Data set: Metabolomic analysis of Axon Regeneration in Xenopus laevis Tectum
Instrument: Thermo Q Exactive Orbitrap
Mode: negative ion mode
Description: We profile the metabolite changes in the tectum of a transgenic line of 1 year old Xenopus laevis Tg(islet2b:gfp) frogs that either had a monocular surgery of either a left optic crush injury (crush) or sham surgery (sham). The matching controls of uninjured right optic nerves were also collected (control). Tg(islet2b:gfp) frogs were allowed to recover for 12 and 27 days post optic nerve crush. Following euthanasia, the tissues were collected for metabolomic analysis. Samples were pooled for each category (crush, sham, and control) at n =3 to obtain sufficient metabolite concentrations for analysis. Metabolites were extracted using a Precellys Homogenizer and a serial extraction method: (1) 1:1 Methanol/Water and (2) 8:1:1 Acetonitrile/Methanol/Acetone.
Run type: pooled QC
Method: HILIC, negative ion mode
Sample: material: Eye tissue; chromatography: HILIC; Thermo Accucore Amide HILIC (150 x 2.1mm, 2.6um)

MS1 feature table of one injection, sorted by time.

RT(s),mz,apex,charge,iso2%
271,243.7552,1.0e4,-,-
271,121.0033,9.3e3,-,-
271,203.9468,9.1e3,-,-
271,309.9587,8.7e3,-,-
271,415.6477,7.8e3,-,-
271,254.1067,7.5e3,-,-
271,117.0196,7.4e3,-,-
271,144.0558,6.3e3,-,-
273,177.8442,1.1e5,-,-
273,125.8993,9.6e4,-,-
273,187.8606,8.7e4,-,-
273,161.8492,7.8e4,-,-
273,125.8982,7.1e4,-,-
273,195.8148,6.9e4,-,-
273,163.8463,6.2e4,-,-
273,189.8577,5.8e4,-,-
273,179.9023,5.6e4,-,-
273,126.8801,5.3e4,-,-
273,180.9725,5.1e4,-,-
273,172.0912,4.9e4,-,-
273,169.8734,4.9e4,-,-
273,146.9378,4.6e4,-,-
273,157.8623,3.8e4,-,-
273,136.9090,3.8e4,-,-
273,195.8184,3.7e4,-,-
273,248.9607,3.5e4,-,-
273,199.7982,3.0e4,-,-
273,174.8644,2.8e4,-,-
273,128.8771,2.3e4,-,-
273,91.0059,2.0e4,-,-
273,253.8270,1.9e4,-,-
273,104.9528,1.8e4,-,-
273,168.8749,1.5e4,-,-
273,316.9482,1.4e4,-,-
273,195.7378,1.4e4,-,-
273,145.9409,1.3e4,-,-
273,188.9328,1.3e4,-,-
273,138.9060,1.2e4,-,-
273,186.8831,1.1e4,-,-
273,159.9937,1.1e4,-,-
273,131.0354,9.5e3,-,-
273,195.1064,7.3e3,-,-
273,312.9733,6.5e3,-,-
273,197.8268,6.5e3,-,-
273,197.8444,5.7e3,-,-
274,155.8734,7.2e4,-,-
274,165.0005,5.7e4,-,-
274,156.0559,2.8e4,-,-
274,228.9940,2.8e4,-,-
274,204.9437,2.3e4,-,-
274,139.0011,2.1e4,-,-
274,105.9593,2.0e4,-,-
274,201.1223,1.8e4,-,-
274,305.9636,1.8e4,-,-
274,220.8141,1.6e4,-,-
275,87.7172,2.2e4,-,-
275,246.1249,2.1e4,-,-
275,87.7128,2.1e4,-,-
275,307.9609,2.0e4,-,-
275,789.4327,1.7e4,-,-
275,87.7139,1.6e4,-,-
275,219.0904,1.5e4,-,-
275,237.0994,1.2e4,-,-
277,203.8440,8.8e4,-,-
277,179.8414,8.8e4,-,-
277,199.7997,7.0e4,-,-
277,92.9268,6.8e4,-,-
277,386.0749,6.2e4,-,-
277,160.8385,5.3e4,-,-
277,94.9239,4.5e4,-,-
277,128.9586,4.2e4,-,-
277,172.0916,3.4e4,-,-
277,217.8599,3.2e4,-,-
277,181.8385,2.5e4,-,-
277,159.8594,2.4e4,-,-
277,265.8513,2.4e4,-,-
277,336.0782,2.4e4,-,-
277,261.8133,2.1e4,-,-
277,789.4121,2.1e4,-,-
277,195.8842,2.1e4,-,-
277,300.0969,2.0e4,-,-
277,178.0393,1.9e4,-,-
277,165.8432,1.9e4,-,-
277,172.0930,1.6e4,-,-
277,184.8860,1.6e4,-,-
277,94.9893,1.6e4,-,-
277,168.9887,1.6e4,-,-
277,96.9589,1.3e4,-,-
277,318.0874,1.2e4,-,-
277,311.1690,9.3e3,-,-
277,259.0013,7.7e3,-,-
278,91.8757,1.5e4,-,-
278,87.7181,1.2e4,-,-
279,195.8062,6.6e4,-,-
279,102.9556,4.1e4,-,-
279,137.0082,2.7e4,-,-
279,125.8720,2.2e4,-,-
279,164.8387,1.3e4,-,-
279,158.9779,1.2e4,-,-
280,193.8731,1.6e4,-,-
280,208.0694,1.3e4,-,-
283,197.8029,9.9e4,-,-
283,160.8456,1.9e4,-,-
283,157.8717,1.8e4,-,-
283,156.0558,1.8e4,-,-
283,391.1895,6.9e3,-,-
284,187.8605,6.3e4,-,-
284,189.8577,4.4e4,-,-
284,102.9557,4.0e4,-,-
284,68.9944,3.5e4,-,-
284,223.7986,3.2e4,-,-
284,258.8193,2.2e4,-,-
284,195.7371,1.3e4,-,-
284,127.8690,1.1e4,-,-
284,299.8664,1.1e4,-,-
284,195.7749,1.0e4,-,-
284,164.8390,9.7e3,-,-
284,162.9021,8.7e3,-,-
284,170.9436,8.3e3,-,-
284,195.7910,7.3e3,-,-
284,131.0351,6.9e3,-,-
284,195.8205,6.9e3,-,-
284,454.6773,6.7e3,-,-
285,298.0966,7.4e3,-,-
285,789.4164,5.9e3,-,-
287,136.8610,9.2e4,-,-
287,195.8155,8.7e4,-,-
287,195.8060,8.6e4,-,-
287,92.9269,7.5e4,-,-
287,441.6818,6.6e4,-,-
287,439.6847,5.2e4,-,-
287,94.9239,4.2e4,-,-
287,443.6788,4.2e4,-,-
287,169.8733,4.1e4,-,-
287,413.6503,3.5e4,-,-
287,162.9816,3.2e4,-,-
287,467.7160,2.9e4,-,-
287,437.6879,2.7e4,-,-
287,471.7101,2.3e4,-,-
287,104.9528,2.2e4,-,-
287,445.6761,2.0e4,-,-
287,415.6476,2.0e4,-,-
287,197.7942,1.7e4,-,-
287,181.8386,1.7e4,-,-
287,409.6567,1.6e4,-,-
287,465.7194,1.4e4,-,-
287,150.8859,1.3e4,-,-
287,219.8453,1.2e4,-,-
287,195.7974,1.2e4,-,-
287,118.9298,1.2e4,-,-
287,241.7578,1.2e4,-,-
287,108.9009,1.2e4,-,-
287,297.8695,1.1e4,-,-
287,225.8972,1.1e4,-,-
287,244.0958,1.1e4,-,-
287,238.8583,1.1e4,-,-
287,225.8465,9.1e3,-,-
287,239.7605,8.9e3,-,-
287,199.8354,8.5e3,-,-
287,96.9590,8.3e3,-,-
287,287.0784,8.1e3,-,-
287,164.0041,7.5e3,-,-
287,218.8006,7.0e3,-,-
287,293.0897,5.7e3,-,-
288,197.8125,1.0e5,-,-
288,499.7237,9.3e4,-,-
288,497.7267,8.8e4,-,-
288,501.7207,6.9e4,-,-
288,199.7995,6.3e4,-,-
288,199.8095,5.7e4,-,-
288,197.8145,3.8e4,-,-
288,495.7298,3.7e4,-,-
288,469.7130,3.3e4,-,-
288,411.6535,2.7e4,-,-
288,197.8151,2.7e4,-,-
288,197.8354,2.5e4,-,-
288,503.7177,2.1e4,-,-
288,197.7780,2.0e4,-,-
288,195.8381,2.0e4,-,-
288,199.8120,1.8e4,-,-
288,197.7807,1.8e4,-,-
288,195.7829,1.6e4,-,-
288,417.6445,1.1e4,-,-
288,248.8872,1.1e4,-,-
288,199.8125,9.9e3,-,-
288,121.0033,9.4e3,-,-
288,118.0036,9.3e3,-,-
288,152.8829,9.2e3,-,-
288,112.9824,7.8e3,-,-
288,518.0751,6.9e3,-,-
289,208.9341,1.7e4,-,-
289,210.9313,6.4e3,-,-
291,195.8067,3.5e4,-,-
291,105.0182,2.5e4,-,-
292,172.0919,8.0e3,-,-
293,190.9280,5.9e4,-,-
293,441.6817,5.9e4,-,-
293,439.6846,4.8e4,-,-
293,187.8605,3.6e4,-,-
293,443.6787,3.4e4,-,-
293,413.6504,3.0e4,-,-
293,469.7129,2.7e4,-,-
293,411.6533,2.5e4,-,-
293,127.8963,1.6e4,-,-
293,416.6088,7.9e3,-,-
293,473.7070,7.5e3,-,-
293,258.9160,6.3e3,-,-
298,82.9707,9.0e4,-,-
298,82.9529,5.5e4,-,-
298,92.9268,2.5e4,-,-
298,105.0182,1.5e4,-,-
299,179.8413,2.0e4,-,-
299,170.9435,6.9e3,-,-
300,173.0844,1.1e4,-,-
301,186.1031,2.3e4,-,-
302,200.8050,8.5e4,-,-
302,190.9279,7.1e4,-,-
302,82.9529,6.8e4,-,-
302,197.8028,5.5e4,-,-
302,102.9556,4.4e4,-,-
302,223.8492,4.2e4,-,-
302,128.9585,4.1e4,-,-
302,195.8153,3.7e4,-,-
302,158.9902,3.5e4,-,-
302,92.9268,3.4e4,-,-
302,197.8036,3.3e4,-,-
302,179.8413,3.2e4,-,-
302,180.9724,2.7e4,-,-
302,108.9008,2.5e4,-,-
302,138.8592,2.3e4,-,-
302,118.9297,2.2e4,-,-
302,94.9239,2.2e4,-,-
302,110.8979,1.9e4,-,-
302,105.0182,1.8e4,-,-
302,161.8490,1.7e4,-,-
302,195.8166,1.6e4,-,-
302,182.8961,1.4e4,-,-
302,136.9088,1.4e4,-,-
302,248.9605,1.3e4,-,-
302,104.9527,1.2e4,-,-
302,120.9267,1.2e4,-,-
302,179.9021,1.2e4,-,-
302,432.5826,1.1e4,-,-
302,434.5796,1.1e4,-,-
302,157.8622,1.0e4,-,-
302,221.8003,1.0e4,-,-
302,217.8598,9.1e3,-,-
302,253.8269,8.2e3,-,-
302,184.8859,8.2e3,-,-
302,150.8857,8.0e3,-,-
302,240.8552,8.0e3,-,-
302,195.8181,7.2e3,-,-
302,256.8220,6.8e3,-,-
302,196.9464,6.4e3,-,-
306,82.9528,1.5e4,-,-
310,157.8715,8.3e3,-,-
313,136.8621,6.2e4,-,-
313,136.8609,2.0e4,-,-
313,108.9008,1.6e4,-,-
313,180.9724,1.2e4,-,-
313,138.8592,1.1e4,-,-
313,102.9556,1.1e4,-,-
313,157.8717,9.6e3,-,-
313,221.8003,7.5e3,-,-
313,130.9566,6.3e3,-,-
316,160.8412,9.5e4,-,-
316,134.8650,6.2e4,-,-
316,120.9267,1.5e4,-,-
316,110.8979,1.2e4,-,-
316,215.0325,7.0e3,-,-
318,118.9297,4.8e4,-,-
318,164.8354,3.3e4,-,-
318,108.9008,2.0e4,-,-
318,190.9279,2.0e4,-,-
318,92.0058,1.3e4,-,-
318,102.9556,1.2e4,-,-
318,105.0182,1.0e4,-,-
318,202.8917,7.5e3,-,-
319,212.9206,1.7e4,-,-
319,158.8459,7.4e3,-,-
325,80.9736,7.2e4,-,-
325,92.0058,1.3e4,-,-
327,128.9585,9.9e4,-,-
327,164.8354,4.8e4,-,-
327,132.8668,3.6e4,-,-
327,134.8639,2.6e4,-,-
327,180.9724,2.3e4,-,-
327,102.9556,1.8e4,-,-
327,134.8651,1.6e4,-,-
327,105.0182,1.5e4,-,-
327,108.9008,1.3e4,-,-
327,120.9267,1.1e4,-,-
327,158.8459,9.1e3,-,-
327,186.9176,8.9e3,-,-
327,110.8979,8.6e3,-,-
327,130.9567,6.7e3,-,-
327,189.9311,5.6e3,-,-
327,254.9058,5.5e3,-,-
328,190.9279,2.4e4,-,-
328,215.0325,7.3e3,-,-
335,80.9736,4.1e4,-,-
335,92.0058,8.2e3,-,-
338,180.9724,7.1e4,-,-
338,128.9585,6.8e4,-,-
338,172.0873,4.7e4,-,-
338,162.8383,2.4e4,-,-
338,102.9556,2.2e4,-,-
338,196.9465,2.0e4,-,-
338,190.9279,1.8e4,-,-
338,170.8701,1.1e4,-,-
338,132.8668,1.0e4,-,-
338,104.9527,6.9e3,-,-
338,172.8672,6.3e3,-,-
339,248.9605,3.7e4,-,-
339,238.9316,1.3e4,-,-
339,221.0526,1.0e4,-,-
339,254.9057,8.4e3,-,-
339,225.0614,6.6e3,-,-
339,137.0082,6.2e3,-,-
341,264.9346,1.9e4,-,-
341,170.9435,1.8e4,-,-
341,127.0002,1.2e4,-,-
341,231.0816,1.0e4,-,-
341,332.9222,9.5e3,-,-
341,258.9160,7.6e3,-,-
341,134.8638,7.3e3,-,-
345,180.9724,7.7e4,-,-
345,128.9585,4.8e4,-,-
345,248.9605,4.0e4,-,-
345,196.9465,1.8e4,-,-
345,190.9279,1.6e4,-,-
345,102.9556,1.6e4,-,-
345,264.9346,1.6e4,-,-
345,160.8412,1.6e4,-,-
345,316.9481,1.5e4,-,-
345,80.9736,1.4e4,-,-
345,238.9316,1.1e4,-,-
345,332.9222,8.9e3,-,-
345,127.0002,8.7e3,-,-
345,384.9357,5.6e3,-,-
351,80.9736,4.1e4,-,-
351,102.9556,3.1e4,-,-
351,128.9585,2.6e4,-,-
351,92.0058,1.2e4,-,-
351,93.0067,5.6e3,-,-
355,180.9724,5.9e4,-,-
355,128.9585,2.6e4,-,-
355,80.9736,1.8e4,-,-
355,196.9465,1.2e4,-,-
355,332.9222,6.2e3,-,-
355,113.9878,5.8e3,-,-
360,102.9555,5.5e3,-,-
363,82.9706,1.1e4,-,-
367,190.9279,1.5e4,-,-
367,132.8668,1.1e4,-,-
367,104.9527,8.3e3,-,-
367,215.0325,6.0e3,-,-
368,180.9724,6.6e4,1,2
368,172.0873,4.3e4,1,-
368,80.9736,4.1e4,-,-
368,162.8383,3.9e4,-,-
368,248.9605,3.5e4,1,-
368,160.8412,3.4e4,-,-
368,102.9556,2.8e4,-,-
368,128.9585,2.2e4,-,-
368,170.9435,1.7e4,-,-
368,316.9480,1.5e4,-,-
368,82.9706,1.5e4,-,-
368,105.0182,1.4e4,-,-
368,238.9316,1.4e4,-,-
368,264.9346,7.9e3,-,-
368,258.9160,7.9e3,-,-
368,127.0002,7.0e3,-,-
368,384.9357,6.4e3,-,-
368,306.9194,6.4e3,-,-
368,129.9748,6.0e3,-,-
368,130.0611,5.8e3,-,-
369,134.8638,7.4e3,-,-
369,82.9529,6.8e3,-,-
369,89.0232,5.9e3,-,-
372,221.0526,6.9e3,-,-
373,134.8639,1.1e4,-,-
374,160.8412,6.5e4,-,-
374,162.8383,6.2e4,1,31
374,172.0873,5.9e4,-,-
374,196.0723,2.9e4,1,-
374,190.9279,2.3e4,-,-
374,208.0643,1.8e4,-,-
374,170.8701,1.7e4,-,-
374,180.8990,1.1e4,-,-
374,172.8672,1.1e4,-,-
374,264.0604,6.1e3,-,-
374,189.9310,5.9e3,-,-
374,326.9036,5.7e3,-,-
378,80.9736,4.2e4,-,-
378,92.0058,1.2e4,-,-
382,190.9279,1.9e4,-,-
382,164.8353,1.8e4,-,-
382,134.8639,9.0e3,-,-
386,80.9736,3.2e4,-,-
